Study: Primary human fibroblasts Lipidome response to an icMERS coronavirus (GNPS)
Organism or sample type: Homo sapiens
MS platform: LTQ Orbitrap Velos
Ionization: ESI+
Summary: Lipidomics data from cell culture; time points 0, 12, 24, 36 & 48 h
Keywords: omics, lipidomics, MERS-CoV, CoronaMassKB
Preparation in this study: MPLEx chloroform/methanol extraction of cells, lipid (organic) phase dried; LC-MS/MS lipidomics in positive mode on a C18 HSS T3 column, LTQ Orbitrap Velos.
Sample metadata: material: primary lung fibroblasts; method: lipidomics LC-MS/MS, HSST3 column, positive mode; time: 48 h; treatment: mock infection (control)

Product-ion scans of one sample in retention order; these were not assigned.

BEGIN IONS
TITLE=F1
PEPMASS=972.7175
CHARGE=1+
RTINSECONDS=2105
955.9100 114
954.9691 24
887.6888 12
729.7095 14
403.3222 13
359.3749 78
315.2946 20
271.1996 63
255.2779 31
228.2395 23
227.1703 999
END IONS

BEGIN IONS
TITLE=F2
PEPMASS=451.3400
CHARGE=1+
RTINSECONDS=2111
433.4647 999
419.4456 59
416.4511 21
415.3785 101
407.1617 28
395.3441 51
393.4334 58
392.3286 135
391.3910 125
387.4637 32
377.4300 38
363.1947 25
351.3518 33
335.3210 22
329.3231 31
153.0592 22
151.0842 33
125.1254 21
END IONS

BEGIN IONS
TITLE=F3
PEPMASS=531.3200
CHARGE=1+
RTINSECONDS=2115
513.4725 26
476.1707 15
475.3144 999
419.2278 90
END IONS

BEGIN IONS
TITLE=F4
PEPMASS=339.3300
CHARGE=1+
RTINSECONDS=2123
321.2984 999
311.3488 50
307.3062 126
303.3079 224
283.3050 156
279.1457 44
269.2926 87
265.2217 36
251.1801 33
241.2135 97
227.2335 87
213.2334 72
199.1400 81
185.1370 32
171.1790 35
157.1454 40
123.0818 41
111.0484 42
END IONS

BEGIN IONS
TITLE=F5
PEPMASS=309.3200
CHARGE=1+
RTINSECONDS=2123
292.2349 61
291.2778 999
276.7598 48
273.3275 88
253.2159 170
251.2869 48
249.1854 59
193.1728 98
183.2106 55
165.2102 167
151.1836 228
137.1578 124
125.1391 49
123.1126 192
109.1250 299
95.0490 141
83.1128 106
81.1142 74
END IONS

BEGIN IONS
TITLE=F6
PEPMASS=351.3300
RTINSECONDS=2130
333.3002 999
321.3260 358
315.3224 133
305.3183 165
295.2367 69
281.2502 64
267.2108 105
253.2031 90
249.2149 114
239.1708 80
225.2245 87
221.1866 60
211.1419 69
207.1892 68
193.1846 63
179.1119 81
165.1141 77
123.0780 57
END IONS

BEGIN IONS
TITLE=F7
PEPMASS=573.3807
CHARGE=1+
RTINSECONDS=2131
556.6118 80
555.5302 999
554.8176 79
541.5447 26
537.6658 23
531.5704 32
529.7731 22
517.4933 83
516.4817 26
515.5835 103
514.7183 21
513.5202 73
499.4049 44
488.2071 20
475.4218 22
461.3522 24
367.2908 20
253.2668 19
END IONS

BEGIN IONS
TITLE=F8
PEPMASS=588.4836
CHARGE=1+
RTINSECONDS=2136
530.4291 999
529.3252 147
353.7342 57
324.2354 52
290.2007 68
228.0800 53
108.8637 59
104.1077 124
END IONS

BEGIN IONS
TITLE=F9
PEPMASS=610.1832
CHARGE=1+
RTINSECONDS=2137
489.0558 25
418.9941 73
415.0353 103
400.9836 105
373.0791 17
371.1014 13
355.0687 999
344.9750 50
311.2940 13
299.0609 213
285.0088 280
281.0504 120
266.9981 35
239.0941 160
225.0418 22
221.0835 243
167.0550 51
149.0444 168
END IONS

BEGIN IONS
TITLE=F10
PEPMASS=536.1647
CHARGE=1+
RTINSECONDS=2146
503.1043 29
415.0353 484
359.0274 155
344.9751 215
341.0169 90
326.9644 50
299.0609 999
281.0504 598
240.0987 29
239.0941 66
225.0424 40
223.0627 94
221.0835 113
184.0727 26
167.0549 157
149.0444 513
147.0652 30
104.1068 70
END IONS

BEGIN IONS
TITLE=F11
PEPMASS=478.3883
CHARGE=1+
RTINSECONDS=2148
461.4028 566
460.4680 999
443.3669 97
442.4668 83
432.4746 41
423.2678 45
422.3548 87
421.4316 50
420.4319 125
419.3757 85
418.5140 69
402.4130 51
391.3734 58
366.2917 58
365.3516 208
364.3357 81
310.3459 56
308.3471 42
END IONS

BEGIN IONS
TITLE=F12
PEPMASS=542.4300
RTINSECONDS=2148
542.4294 999
424.4047 12
368.3422 28
367.3386 45
366.3347 14
342.3261 612
341.3232 720
340.3201 375
302.2950 27
301.2923 55
300.2888 32
285.2685 35
284.2655 58
283.2624 37
242.1461 12
125.1231 28
124.1198 191
123.1165 377
END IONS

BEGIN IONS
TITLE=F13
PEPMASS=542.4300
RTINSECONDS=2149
524.5705 14
424.4638 26
423.4528 33
368.3548 11
367.3398 21
342.3316 474
341.3464 999
340.3502 494
302.3400 11
301.3046 38
300.3002 27
285.2991 23
284.2704 41
283.2809 25
242.1527 11
241.1760 11
123.0441 23
END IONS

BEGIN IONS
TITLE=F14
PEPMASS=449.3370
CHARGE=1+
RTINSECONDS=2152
440.9778 34
432.3167 68
431.4391 999
430.5266 51
417.4951 62
403.4864 40
393.3493 87
391.2849 70
389.3825 220
376.3224 26
375.4559 38
349.4330 47
279.2171 27
229.2630 28
207.1306 30
165.2147 34
151.1803 47
123.1418 63
END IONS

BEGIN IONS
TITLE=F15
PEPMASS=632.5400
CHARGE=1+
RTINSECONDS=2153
617.6296 30
616.7178 18
614.6634 15
560.5899 24
559.6339 14
521.2728 22
520.4688 999
519.5081 715
518.5120 120
503.5566 18
478.4624 90
477.4816 164
476.5051 108
475.5742 21
365.3653 20
364.3120 31
363.3651 12
END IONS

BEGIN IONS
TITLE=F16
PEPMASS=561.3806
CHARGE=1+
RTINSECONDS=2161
544.5018 242
543.5376 999
542.6769 163
529.5579 82
525.5644 73
524.8694 51
516.6799 64
515.5651 71
505.4121 181
503.4053 219
502.6074 94
501.4920 327
498.4362 54
487.4280 80
461.5383 54
449.4373 59
447.5317 44
403.3861 55
END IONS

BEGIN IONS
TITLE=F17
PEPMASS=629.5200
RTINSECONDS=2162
615.6277 50
614.6754 13
611.6580 42
599.5266 15
558.5524 24
557.5277 14
543.5134 173
518.4786 817
517.4669 999
501.5366 24
500.6021 13
487.4542 79
476.4884 180
475.4628 175
461.4134 44
431.4055 193
364.3271 43
363.3995 42
END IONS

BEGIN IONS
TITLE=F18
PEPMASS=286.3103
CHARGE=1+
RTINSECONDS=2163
269.1440 357
268.2814 999
267.3189 39
252.1005 32
251.1467 42
244.2257 49
243.1648 29
229.2570 39
227.0747 30
226.1875 44
225.0704 27
204.1588 31
177.0149 251
154.1829 27
END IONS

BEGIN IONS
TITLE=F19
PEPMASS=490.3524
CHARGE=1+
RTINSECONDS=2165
474.2531 19
473.4122 999
471.7836 55
458.5368 21
455.2979 216
434.4201 80
433.6567 31
432.5099 45
431.5127 36
430.4580 19
427.5026 12
405.2737 18
403.3247 14
378.4442 46
371.3766 14
347.1669 11
329.2927 107
273.2392 57
END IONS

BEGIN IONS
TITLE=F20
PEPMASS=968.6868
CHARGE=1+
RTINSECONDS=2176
283.2623 223
255.2309 57
227.1996 999
199.1684 54
171.1373 217
133.0856 12
111.0438 26
END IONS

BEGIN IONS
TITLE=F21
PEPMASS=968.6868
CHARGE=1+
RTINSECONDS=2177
951.7427 213
950.8978 51
933.0372 23
910.6292 26
894.6431 17
883.5527 25
881.6486 20
877.5199 16
769.6726 19
619.4966 22
543.5918 16
393.2369 17
359.1165 60
311.2885 22
283.1894 420
255.2697 131
228.1335 17
227.1242 999
END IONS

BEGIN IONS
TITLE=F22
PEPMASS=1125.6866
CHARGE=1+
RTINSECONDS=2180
1111.4178 314
1094.5048 569
1081.6415 295
1065.7102 999
1053.6193 302
1041.1609 493
1009.7174 546
995.8815 407
886.6863 514
869.6284 350
803.8661 441
779.4717 294
754.6283 297
706.5592 414
701.9122 358
654.5565 287
651.5543 317
625.5997 271
END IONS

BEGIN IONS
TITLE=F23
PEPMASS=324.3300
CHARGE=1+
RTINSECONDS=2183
308.0229 67
307.3142 999
306.3216 365
289.3019 622
282.3482 631
279.2476 27
240.2068 111
239.2308 59
226.2207 110
223.2052 31
212.2609 110
184.2158 43
179.2066 38
153.1623 27
137.1790 39
111.1125 42
109.1259 33
86.0832 36
END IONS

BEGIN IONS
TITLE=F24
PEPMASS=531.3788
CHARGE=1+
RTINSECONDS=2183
489.3116 79
475.2576 451
433.2486 611
419.1964 916
377.1866 999
363.1363 131
325.1602 34
321.1237 65
292.2013 41
269.0922 66
264.9131 35
227.0824 91
149.1311 30
123.1169 53
111.1168 29
109.1009 48
97.1011 30
95.0855 38
END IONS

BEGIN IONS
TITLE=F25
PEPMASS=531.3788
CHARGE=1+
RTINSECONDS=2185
514.5094 31
513.5453 226
512.8394 20
496.5819 11
495.6819 23
489.2824 57
487.4889 26
476.2895 20
475.3106 999
473.4909 55
471.5658 46
457.3462 24
446.3694 19
443.3539 20
433.3985 11
429.4807 11
419.3092 89
400.3921 13
END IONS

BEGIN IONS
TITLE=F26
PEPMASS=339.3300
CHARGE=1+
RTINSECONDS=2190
321.3112 999
311.3174 32
307.3564 66
303.2894 226
283.3181 65
279.2225 62
269.2907 47
255.2408 52
251.2512 43
239.1718 32
227.2245 68
213.2502 32
199.1990 26
195.1334 25
171.1196 37
137.1765 30
123.0908 25
111.1270 29
END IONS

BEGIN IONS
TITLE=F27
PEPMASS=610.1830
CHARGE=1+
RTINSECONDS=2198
489.0541 22
418.9940 69
415.0354 101
400.9836 99
373.0790 20
359.0284 12
355.0686 999
344.9752 48
326.9656 12
299.0608 211
285.0088 264
281.0503 123
266.9977 34
239.0939 145
225.0422 22
221.0834 245
167.0549 50
149.0443 156
END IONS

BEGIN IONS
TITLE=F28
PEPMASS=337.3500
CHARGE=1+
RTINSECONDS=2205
320.3470 108
319.3288 999
301.3028 102
295.3527 68
277.2728 81
235.2540 56
225.2873 55
211.2173 42
193.1713 100
165.1628 75
151.1313 129
137.1122 73
125.1625 66
123.1393 70
111.1106 72
109.1170 72
97.1045 61
95.0900 49
END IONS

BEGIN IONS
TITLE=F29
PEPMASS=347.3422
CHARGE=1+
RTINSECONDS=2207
330.1755 117
329.3772 999
311.3413 94
291.2320 106
245.1793 243
219.2259 120
217.1854 175
203.1595 412
191.2431 104
189.2342 118
179.1380 117
177.1275 115
175.0914 397
165.1712 92
149.0919 528
137.0663 108
135.0489 476
123.1254 189
END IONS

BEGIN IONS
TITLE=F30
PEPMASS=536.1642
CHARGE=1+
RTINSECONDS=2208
503.1062 29
415.0353 455
359.0275 153
355.0687 20
344.9754 199
341.0166 84
326.9648 47
311.2932 28
299.0610 999
281.0504 616
239.0940 72
225.0417 41
223.0629 101
221.0835 102
167.0549 146
149.0444 511
147.0650 26
104.1067 26
END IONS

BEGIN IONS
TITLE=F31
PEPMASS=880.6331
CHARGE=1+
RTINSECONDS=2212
863.7053 185
862.8484 37
821.7943 11
793.5588 37
681.5214 11
531.3658 29
522.3164 13
521.2455 13
487.3695 44
469.3912 10
359.2508 29
227.1118 999
END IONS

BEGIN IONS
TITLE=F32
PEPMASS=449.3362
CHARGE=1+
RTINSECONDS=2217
433.2704 29
432.4986 29
431.4349 999
419.5069 55
417.5121 43
413.3652 82
405.4086 30
404.3655 21
403.4276 51
393.3267 100
391.4106 65
389.3387 129
375.4146 50
365.4188 23
349.3939 59
165.1098 36
151.1933 37
123.0018 58
END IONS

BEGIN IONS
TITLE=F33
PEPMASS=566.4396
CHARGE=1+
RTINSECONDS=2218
549.5256 856
548.4548 999
547.6216 104
534.6486 75
531.5355 200
530.5286 140
521.7747 101
511.3148 103
510.5360 86
508.3836 217
507.4869 184
506.5837 277
503.4363 80
493.5219 90
478.4205 77
434.4144 83
369.3760 829
366.4226 147
END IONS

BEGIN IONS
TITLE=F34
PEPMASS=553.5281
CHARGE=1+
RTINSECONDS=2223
537.2330 44
536.4601 287
535.4493 999
521.4361 100
517.6247 52
507.5728 66
497.4489 183
495.5787 188
494.6017 106
493.4435 234
479.5207 136
477.3875 66
465.3364 73
453.4962 153
433.8217 45
365.4459 116
323.3728 482
267.1708 59
END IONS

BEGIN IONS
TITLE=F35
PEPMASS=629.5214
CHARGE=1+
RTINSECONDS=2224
629.5201 999
614.4963 18
573.4598 5
557.4762 11
556.4683 8
555.4610 7
543.4599 75
517.3960 364
500.4051 9
487.3977 26
475.3976 75
461.3336 25
444.3430 7
431.3354 184
388.2811 6
364.2810 8
363.2734 17
140.1065 5
END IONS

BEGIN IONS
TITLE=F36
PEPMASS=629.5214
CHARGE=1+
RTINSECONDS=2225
614.4991 14
599.5923 21
573.5375 14
543.5181 156
518.1833 40
517.4387 999
500.4876 15
487.4499 79
476.4547 10
475.4706 53
461.3835 53
431.3621 212
364.3099 35
END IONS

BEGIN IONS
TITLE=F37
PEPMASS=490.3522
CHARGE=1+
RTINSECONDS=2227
474.2886 13
473.3799 999
472.5712 226
455.2955 190
445.6580 11
434.4001 15
431.3964 12
430.4763 18
378.3949 16
347.2239 17
329.2528 145
151.1558 89
END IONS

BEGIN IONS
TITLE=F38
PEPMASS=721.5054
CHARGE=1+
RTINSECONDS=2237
709.9443 194
704.5992 146
703.5782 716
702.6497 289
689.7225 128
686.5787 89
685.5450 127
663.6506 276
662.4840 110
661.5900 287
623.7115 126
609.5400 112
606.6365 81
597.4661 92
571.4727 999
423.4057 100
185.1107 85
184.0822 235
END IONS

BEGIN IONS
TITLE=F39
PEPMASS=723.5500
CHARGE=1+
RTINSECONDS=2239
691.4739 999
629.5173 444
625.5095 87
505.3416 98
490.9497 75
363.4191 67
354.2973 93
319.6978 66
313.1645 75
291.2294 93
255.1196 75
247.2033 112
185.0752 98
184.0728 835
174.9956 103
146.9807 219
137.0568 87
133.0855 245
END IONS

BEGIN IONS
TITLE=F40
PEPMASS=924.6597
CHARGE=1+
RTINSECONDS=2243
283.2621 150
255.2309 63
227.1995 999
199.1683 58
171.1372 153
111.0438 29
END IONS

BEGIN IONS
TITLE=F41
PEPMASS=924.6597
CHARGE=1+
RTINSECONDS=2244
908.8468 14
907.8427 187
907.0509 50
906.2726 16
839.5437 31
739.8489 23
664.6603 21
622.5742 14
619.5757 20
575.5880 16
557.6282 19
359.3967 16
349.1365 24
283.2625 232
255.2271 97
228.0056 33
227.1627 999
199.0967 32
END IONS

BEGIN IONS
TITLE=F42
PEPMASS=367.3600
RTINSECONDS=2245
349.3185 999
339.2035 83
335.3486 53
331.3064 206
311.1765 262
309.3214 281
297.2776 69
291.3626 65
255.1010 86
205.2187 50
181.1062 65
157.0528 44
153.1588 56
139.1276 45
137.1062 154
123.0493 132
111.0481 53
97.0376 48
END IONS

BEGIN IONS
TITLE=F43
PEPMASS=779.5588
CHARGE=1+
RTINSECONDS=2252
762.8541 210
762.2349 316
761.5121 999
721.5531 527
719.6193 721
705.6074 218
703.6793 276
695.1403 205
694.1333 186
681.5842 185
661.5487 283
655.7612 267
647.6658 193
638.6152 229
629.5799 518
594.5375 353
576.5869 196
184.0539 191
END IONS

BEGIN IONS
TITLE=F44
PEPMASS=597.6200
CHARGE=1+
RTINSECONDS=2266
546.5446 100
399.2358 100
357.2801 127
313.3249 221
313.1581 137
300.3166 424
299.3130 999
298.3083 527
255.2312 134
239.1253 153
227.1998 210
223.2297 113
195.1014 118
181.0827 181
133.0860 199
123.0423 115
111.0435 123
91.0542 647
END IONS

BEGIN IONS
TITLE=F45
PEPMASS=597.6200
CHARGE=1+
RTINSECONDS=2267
588.5133 10
580.5607 95
579.4758 63
541.4794 29
539.5344 22
537.5408 24
505.3283 12
301.1741 10
300.2975 543
299.2982 999
298.3037 539
END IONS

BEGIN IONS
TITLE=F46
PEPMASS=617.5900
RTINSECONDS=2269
609.2897 164
600.7391 153
599.5773 552
579.6251 69
561.4582 235
559.6059 234
557.6306 165
543.3033 121
529.5339 84
487.4930 108
320.3942 370
309.2798 71
283.3423 129
256.2440 79
255.2564 999
228.2104 129
227.2301 911
199.2235 67
END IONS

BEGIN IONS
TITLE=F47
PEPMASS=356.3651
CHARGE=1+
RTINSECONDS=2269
338.3416 999
328.3549 72
326.3399 259
310.3457 124
308.3281 66
300.3254 317
300.2023 89
296.3279 44
295.2989 151
286.0089 347
285.0092 137
284.3303 844
282.3148 191
234.1546 72
233.1499 55
104.0341 90
100.0759 58
97.1010 44
END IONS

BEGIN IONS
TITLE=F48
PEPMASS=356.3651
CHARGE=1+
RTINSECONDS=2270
340.1613 40
339.2682 389
338.3470 999
327.3572 41
320.3771 43
314.3173 52
312.2061 32
310.3548 84
300.3081 305
296.2694 166
295.3280 80
284.3463 74
283.2649 28
282.2923 64
279.2380 32
268.1011 68
212.1642 43
104.0557 50
END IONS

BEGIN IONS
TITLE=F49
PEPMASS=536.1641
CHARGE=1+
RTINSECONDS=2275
503.1037 28
415.0352 464
359.0274 149
355.0671 20
344.9751 209
341.0170 83
326.9643 50
299.0608 999
297.0820 16
281.0503 617
239.0941 61
225.0419 37
223.0627 98
221.0834 100
167.0549 158
149.0443 507
147.0653 26
140.1429 16
END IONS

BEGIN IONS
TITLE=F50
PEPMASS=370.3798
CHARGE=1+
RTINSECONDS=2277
355.0982 619
354.3959 127
353.4049 999
339.4143 93
336.4084 113
335.3518 90
325.2868 46
315.2990 77
297.3715 56
287.2594 114
259.1637 462
245.1604 60
241.1017 96
203.1808 64
177.1465 34
147.0683 102
129.0187 106
111.1131 35
END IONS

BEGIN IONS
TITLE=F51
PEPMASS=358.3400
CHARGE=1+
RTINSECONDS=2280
341.2420 183
340.4185 627
339.6713 44
329.2224 12
317.3208 16
305.3680 11
300.2135 10
299.2543 50
298.3474 999
295.3274 27
280.2845 15
269.2171 14
253.2728 14
245.1666 29
231.2827 16
END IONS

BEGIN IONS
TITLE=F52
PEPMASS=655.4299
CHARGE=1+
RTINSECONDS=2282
646.9406 95
638.5551 482
637.6196 999
636.7224 85
634.0659 117
611.8860 128
599.3268 721
597.7439 371
595.4229 280
593.4708 94
581.5377 111
579.6819 126
570.2167 93
525.4103 93
524.6602 122
449.4427 109
423.3690 97
381.3887 84
END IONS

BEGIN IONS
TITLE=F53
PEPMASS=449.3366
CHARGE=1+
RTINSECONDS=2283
433.2175 54
432.2307 112
431.4331 999
419.4746 154
413.4815 76
405.4081 34
403.4305 47
393.3412 49
391.4016 107
390.6591 38
389.3950 88
375.4067 46
361.3994 49
349.4343 40
321.3969 32
307.3621 32
291.3355 38
123.1429 56
END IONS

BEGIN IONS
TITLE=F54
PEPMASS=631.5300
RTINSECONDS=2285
614.5944 22
613.6011 63
545.5389 105
544.6306 26
520.0696 52
519.4695 999
518.5068 419
517.5396 49
489.4377 47
488.4764 25
477.4832 42
476.5695 46
463.3681 22
462.4650 31
433.4067 105
432.4006 81
431.3933 24
364.3615 23
END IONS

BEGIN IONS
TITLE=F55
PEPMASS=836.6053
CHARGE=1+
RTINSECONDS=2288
819.5864 265
777.6831 25
749.6277 55
748.6163 10
651.6346 133
637.5718 12
629.7610 12
531.4443 14
487.4333 47
227.9579 22
227.1718 999
END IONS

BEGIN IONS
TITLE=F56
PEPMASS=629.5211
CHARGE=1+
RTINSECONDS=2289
629.5198 999
614.4969 18
573.4584 6
557.4742 11
556.4685 9
555.4605 6
543.4598 83
517.3957 389
500.4045 11
487.3976 31
475.3975 76
461.3332 29
444.3421 8
431.3351 211
388.2806 6
364.2810 9
363.2729 17
140.1066 6
END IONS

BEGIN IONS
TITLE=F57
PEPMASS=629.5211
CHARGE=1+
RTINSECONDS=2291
614.6483 12
612.5845 13
611.6141 14
599.6463 18
573.5728 14
543.5472 156
518.1090 43
517.4708 999
500.5629 12
487.4893 74
475.4919 37
461.4165 48
431.4345 208
364.3655 37
END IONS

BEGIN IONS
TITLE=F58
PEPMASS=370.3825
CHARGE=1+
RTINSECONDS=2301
353.9844 12
353.2805 81
352.3957 999
328.2733 16
323.3830 69
316.3919 15
118.1266 10
97.1279 16
END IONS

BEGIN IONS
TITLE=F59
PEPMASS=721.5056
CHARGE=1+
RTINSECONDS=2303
437.1938 29
376.7467 22
369.3514 87
310.2823 52
309.2781 110
261.9542 23
254.1318 25
244.9994 21
213.1473 107
199.1327 37
185.0758 73
184.0724 999
161.1320 42
160.0438 30
150.9895 27
147.1166 33
146.9809 28
93.1094 21
END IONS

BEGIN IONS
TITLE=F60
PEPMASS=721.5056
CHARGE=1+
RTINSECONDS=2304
704.6685 619
703.7756 999
702.9448 626
689.5740 379
685.6846 218
677.6624 197
665.4961 267
662.9497 378
661.7019 680
627.6177 200
623.7781 337
619.6605 198
608.5975 273
606.8036 317
597.6990 230
496.4073 288
353.2464 671
184.0426 402
END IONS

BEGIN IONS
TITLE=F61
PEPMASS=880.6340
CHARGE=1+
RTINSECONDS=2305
793.4709 13
283.2621 126
255.2307 25
227.1995 999
199.1684 24
184.0726 11
171.1372 115
111.0437 28
END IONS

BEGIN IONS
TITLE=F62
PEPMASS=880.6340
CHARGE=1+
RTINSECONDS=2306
863.7665 185
862.6486 75
821.4484 24
795.7289 16
793.6489 40
695.7155 10
543.6456 10
531.3519 12
359.2896 14
283.2203 183
255.1326 28
227.1466 999
END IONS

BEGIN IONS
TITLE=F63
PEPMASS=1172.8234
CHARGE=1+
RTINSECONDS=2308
1172.8202 118
1155.9470 467
1154.9275 133
1136.6417 26
1083.6534 26
945.5731 39
901.6021 28
610.3790 28
603.1418 34
557.5764 35
541.5437 35
531.4922 31
487.3671 31
387.4256 64
359.2974 67
299.2751 58
271.3083 29
255.2141 999
END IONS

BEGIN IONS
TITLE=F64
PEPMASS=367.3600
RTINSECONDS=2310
350.3447 51
349.3701 999
331.3579 238
325.3629 39
311.3600 106
309.3553 125
293.3612 37
291.3543 57
265.3170 35
241.2712 40
233.2818 35
191.2166 147
153.1077 46
151.1855 39
149.0901 62
137.1490 56
123.0634 78
109.0856 51
END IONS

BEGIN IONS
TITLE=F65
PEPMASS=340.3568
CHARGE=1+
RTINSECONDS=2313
323.2962 47
322.2790 139
312.3573 999
310.3398 90
298.3669 20
296.3446 288
294.3680 11
284.2742 18
282.2692 52
280.2336 22
270.3273 35
238.2939 11
212.1826 12
END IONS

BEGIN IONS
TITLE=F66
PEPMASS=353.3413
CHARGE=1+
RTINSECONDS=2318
336.3818 44
335.3387 999
321.3494 47
317.3413 202
311.3193 44
297.3277 51
295.3024 67
269.2529 51
241.2373 47
239.2208 93
191.1678 93
167.1367 98
149.1782 42
143.0670 68
125.0484 53
123.0947 77
111.1072 46
109.1149 59
END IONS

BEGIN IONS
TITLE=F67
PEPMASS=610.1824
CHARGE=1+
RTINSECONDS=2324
489.0542 24
418.9941 75
415.0352 98
400.9834 105
373.0807 17
359.0269 10
355.0686 999
344.9750 50
326.9640 11
299.0609 208
285.0088 275
281.0503 137
266.9983 35
239.0940 165
225.0418 21
221.0834 241
167.0550 45
149.0443 168
END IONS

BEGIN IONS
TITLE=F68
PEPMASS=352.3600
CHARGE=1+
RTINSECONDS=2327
335.2592 193
334.3081 999
310.2809 102
307.2738 48
282.2452 229
268.2616 182
265.1582 51
254.2311 231
240.2267 229
226.2336 130
212.2333 100
208.2155 39
198.1952 69
184.1829 98
153.1377 45
125.1456 53
111.0971 55
95.1285 45
END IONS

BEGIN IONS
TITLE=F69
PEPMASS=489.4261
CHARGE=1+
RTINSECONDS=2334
481.0921 78
472.3924 262
471.4368 774
457.5183 44
453.5358 91
445.3767 84
443.3780 41
433.3076 999
432.4709 283
431.3400 92
429.4012 126
405.3532 58
402.1459 43
401.1040 42
377.3398 132
375.4052 52
328.2633 42
327.3275 41
END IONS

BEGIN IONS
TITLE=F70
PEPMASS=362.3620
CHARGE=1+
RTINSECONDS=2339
362.3571 790
345.2543 999
344.3543 399
335.3219 75
327.3104 222
326.3138 41
321.3676 51
320.1706 159
316.3259 56
307.2608 331
288.2744 42
264.3333 48
261.2977 54
217.1129 53
207.2179 49
183.0773 47
151.0618 53
123.1015 74
END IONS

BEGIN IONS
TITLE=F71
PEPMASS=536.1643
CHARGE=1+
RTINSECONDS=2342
503.1060 22
476.8686 12
415.0352 438
359.0276 155
355.0693 26
344.9752 198
341.0167 88
326.9645 48
299.0609 999
297.0820 13
281.0503 610
239.0939 64
225.0420 38
223.0627 101
221.0834 98
167.0549 151
149.0443 505
147.0650 33
END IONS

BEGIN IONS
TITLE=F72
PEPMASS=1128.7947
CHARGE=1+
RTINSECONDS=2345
1111.7626 494
901.8700 27
857.7560 27
705.4495 18
691.6205 22
673.5723 20
663.5164 17
619.6038 31
559.7264 19
531.4863 20
515.3728 18
487.4489 41
387.4366 46
359.1992 25
331.2385 17
299.2593 50
255.2206 999
227.1805 124
END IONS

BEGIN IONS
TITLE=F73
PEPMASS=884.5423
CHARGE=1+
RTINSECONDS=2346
797.5001 324
555.3408 46
473.1171 51
392.2330 59
255.2292 62
242.7892 45
242.2249 60
240.2937 47
227.1995 999
223.9714 69
199.1685 61
194.9525 41
184.0728 330
177.7902 50
106.8915 55
END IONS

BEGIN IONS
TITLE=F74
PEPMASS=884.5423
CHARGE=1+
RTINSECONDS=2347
866.5315 357
852.7080 85
849.3418 136
826.6658 181
825.9492 87
824.7369 137
799.7256 221
798.7590 167
797.6268 999
699.9628 132
698.3641 100
654.5356 111
624.6929 372
602.3904 101
595.7322 98
522.4279 132
309.2006 90
227.2050 265
END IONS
